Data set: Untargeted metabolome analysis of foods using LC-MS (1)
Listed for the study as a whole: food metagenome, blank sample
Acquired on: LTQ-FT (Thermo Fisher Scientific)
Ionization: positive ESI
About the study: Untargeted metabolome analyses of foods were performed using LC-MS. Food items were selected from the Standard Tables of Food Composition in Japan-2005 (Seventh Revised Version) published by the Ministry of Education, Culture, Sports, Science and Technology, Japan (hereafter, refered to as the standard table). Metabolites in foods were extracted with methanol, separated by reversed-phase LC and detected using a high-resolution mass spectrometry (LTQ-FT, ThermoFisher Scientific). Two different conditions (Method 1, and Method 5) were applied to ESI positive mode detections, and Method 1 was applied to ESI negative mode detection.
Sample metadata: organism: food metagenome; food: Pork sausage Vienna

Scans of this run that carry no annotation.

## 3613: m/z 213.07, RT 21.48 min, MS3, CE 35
#,mass/charge,rel_int
1,115.9794,1.000
2,70.0172,0.150

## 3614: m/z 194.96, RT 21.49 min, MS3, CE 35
#,mass/charge,rel_int
1,167.2372,0.114
2,151.0407,0.059
3,125.8911,1.000
4,98.0223,0.044

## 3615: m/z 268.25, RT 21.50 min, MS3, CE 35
#,mass/charge,rel_int
1,252.1054,0.055
2,212.0780,1.000

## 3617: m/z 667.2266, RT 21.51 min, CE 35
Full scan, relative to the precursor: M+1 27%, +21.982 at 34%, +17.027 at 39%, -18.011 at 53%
#,mass/charge,rel_int
1,650.3363,0.256
2,648.9210,0.336
3,486.9259,0.177
4,467.0463,1.000

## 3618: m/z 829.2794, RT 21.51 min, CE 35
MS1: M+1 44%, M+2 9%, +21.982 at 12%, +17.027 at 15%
#,mass/charge,rel_int
1,731.5309,1.000
2,682.1531,0.154

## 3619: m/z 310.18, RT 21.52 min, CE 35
#,mass/charge,rel_int
1,292.0928,0.060
2,213.1069,1.000
3,194.9225,0.545
4,166.9876,0.020
5,125.8883,0.147
6,116.0185,0.071

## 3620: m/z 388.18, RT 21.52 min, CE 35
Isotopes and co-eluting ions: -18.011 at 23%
#,mass/charge,rel_int
1,371.2730,0.064
2,370.1470,0.300
3,365.3186,0.037
4,342.1458,0.122
5,330.1635,0.035
6,321.1052,0.036
7,317.2326,0.086
8,299.1250,0.021
9,289.9902,0.053
10,274.1719,0.027
11,133.1095,0.026
12,132.0265,1.000

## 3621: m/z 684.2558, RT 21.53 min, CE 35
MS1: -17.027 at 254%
#,mass/charge,rel_int
1,667.9976,0.135
2,666.9296,0.642
3,665.4258,0.305
4,648.9374,0.388
5,625.1396,0.226
6,621.6738,0.128
7,608.1205,0.338
8,586.1796,0.486
9,583.6234,1.000
10,580.3483,0.429
11,554.4313,0.231
12,483.7576,0.151
13,432.2668,0.454
14,324.6648,0.209

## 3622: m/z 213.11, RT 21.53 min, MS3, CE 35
#,mass/charge,rel_int
1,116.0124,1.000
2,69.9869,0.263

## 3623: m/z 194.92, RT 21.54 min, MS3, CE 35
#,mass/charge,rel_int
1,167.1733,0.095
2,166.3027,0.039
3,125.8708,1.000
4,97.9130,0.062

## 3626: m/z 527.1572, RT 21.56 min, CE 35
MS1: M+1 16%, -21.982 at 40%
#,mass/charge,rel_int
1,509.4296,0.130
2,468.2975,0.060
3,467.3041,0.198
4,366.3096,0.031
5,365.2225,1.000
6,347.6862,0.032
7,347.0836,0.468

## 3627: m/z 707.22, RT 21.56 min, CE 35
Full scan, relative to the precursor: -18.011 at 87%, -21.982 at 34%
#,mass/charge,rel_int
1,689.7188,0.042
2,632.8350,0.088
3,561.2226,0.070
4,365.1850,1.000

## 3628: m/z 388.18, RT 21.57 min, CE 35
#,mass/charge,rel_int
1,379.3817,0.026
2,378.6599,0.054
3,370.2705,0.024
4,366.9987,0.021
5,342.3696,0.054
6,313.0740,0.048
7,298.1273,0.030
8,292.0754,0.082
9,257.1326,0.027
10,241.9036,0.101
11,216.0522,0.025
12,177.9806,0.073
13,132.0252,1.000

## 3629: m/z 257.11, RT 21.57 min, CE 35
#,mass/charge,rel_int
1,240.0890,1.000
2,125.0202,0.067

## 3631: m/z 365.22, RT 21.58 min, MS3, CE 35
#,mass/charge,rel_int
1,335.1409,0.153
2,244.9738,0.126
3,203.0809,1.000

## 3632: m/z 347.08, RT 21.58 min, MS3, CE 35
#,mass/charge,rel_int
1,227.2184,1.000
2,185.1114,0.646
3,164.8932,0.394
4,149.9680,0.150

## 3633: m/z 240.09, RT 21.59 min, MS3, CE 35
#,mass/charge,rel_int
1,222.1841,0.058
2,192.0438,0.250
3,148.9177,1.000
4,108.0022,0.784

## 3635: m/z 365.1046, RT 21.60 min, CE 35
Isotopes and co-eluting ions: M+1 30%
#,mass/charge,rel_int
1,347.1524,0.419
2,329.4101,0.157
3,305.0913,1.000
4,202.9450,0.819
5,184.9845,0.510
6,103.8983,0.062

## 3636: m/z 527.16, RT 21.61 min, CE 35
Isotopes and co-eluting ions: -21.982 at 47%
#,mass/charge,rel_int
1,510.5169,0.024
2,509.8799,0.022
3,508.9448,0.152
4,468.2584,0.129
5,467.3372,0.481
6,429.3101,0.026
7,407.1721,0.049
8,398.0961,0.029
9,366.2459,0.132
10,365.1298,1.000
11,347.1857,0.429
12,337.6690,0.023
13,305.0598,0.069
14,298.2252,0.027

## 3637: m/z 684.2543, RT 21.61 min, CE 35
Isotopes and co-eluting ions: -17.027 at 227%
#,mass/charge,rel_int
1,666.6360,0.333
2,665.4839,0.489
3,648.9784,1.000
4,648.2620,0.059
5,536.1955,0.212
6,487.0159,0.171
7,486.2836,0.188
8,391.4240,0.431
9,341.8621,0.053
10,325.1792,0.322

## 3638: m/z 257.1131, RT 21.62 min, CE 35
#,mass/charge,rel_int
1,240.0495,1.000
2,125.0218,0.090

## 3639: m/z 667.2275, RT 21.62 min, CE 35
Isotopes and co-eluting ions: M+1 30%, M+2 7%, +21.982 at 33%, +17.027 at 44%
#,mass/charge,rel_int
1,363.5565,0.565
2,235.4181,1.000

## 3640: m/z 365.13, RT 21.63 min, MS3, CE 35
#,mass/charge,rel_int
1,357.7037,0.130
2,347.1670,0.477
3,305.0215,1.000
4,203.1353,0.474
5,107.6041,0.186

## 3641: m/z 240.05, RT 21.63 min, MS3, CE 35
#,mass/charge,rel_int
1,222.1922,0.129
2,192.0314,0.148
3,148.9226,1.000
4,107.9507,0.612
5,79.9571,0.024

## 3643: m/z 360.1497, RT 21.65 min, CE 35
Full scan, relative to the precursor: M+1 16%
#,mass/charge,rel_int
1,342.9750,0.180
2,342.3246,0.133
3,325.0408,1.000
4,288.7731,0.102

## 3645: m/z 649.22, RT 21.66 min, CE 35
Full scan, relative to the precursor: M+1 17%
#,mass/charge,rel_int
1,637.7995,0.834
2,613.6497,0.346
3,551.2122,0.653
4,517.3064,0.179
5,515.3888,0.101
6,514.1660,0.238
7,359.1512,0.270
8,325.1771,0.162
9,307.1600,1.000
10,252.9906,0.303

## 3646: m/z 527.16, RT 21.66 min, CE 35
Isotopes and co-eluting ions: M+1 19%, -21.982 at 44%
#,mass/charge,rel_int
1,510.5473,0.036
2,509.3361,0.170
3,468.4167,0.096
4,467.3103,0.512
5,394.2604,0.027
6,365.1753,0.548
7,347.1619,1.000

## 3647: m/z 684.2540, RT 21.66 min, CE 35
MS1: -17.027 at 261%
#,mass/charge,rel_int
1,666.8237,0.999
2,638.1815,0.504
3,586.1703,1.000
4,562.6403,0.163
5,534.6144,0.894
6,487.1502,0.672
7,402.1681,0.627
8,345.2405,0.145
9,342.2612,0.268

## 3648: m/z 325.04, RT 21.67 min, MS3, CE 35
#,mass/charge,rel_int
1,306.9310,1.000
2,288.8175,0.821
3,270.9672,0.180
4,258.9511,0.047
5,162.8752,0.384
6,144.9508,0.166
7,126.8997,0.121

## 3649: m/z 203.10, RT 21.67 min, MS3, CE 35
#,mass/charge,rel_int
1,174.0465,0.216
2,151.1096,1.000
3,142.8280,0.388
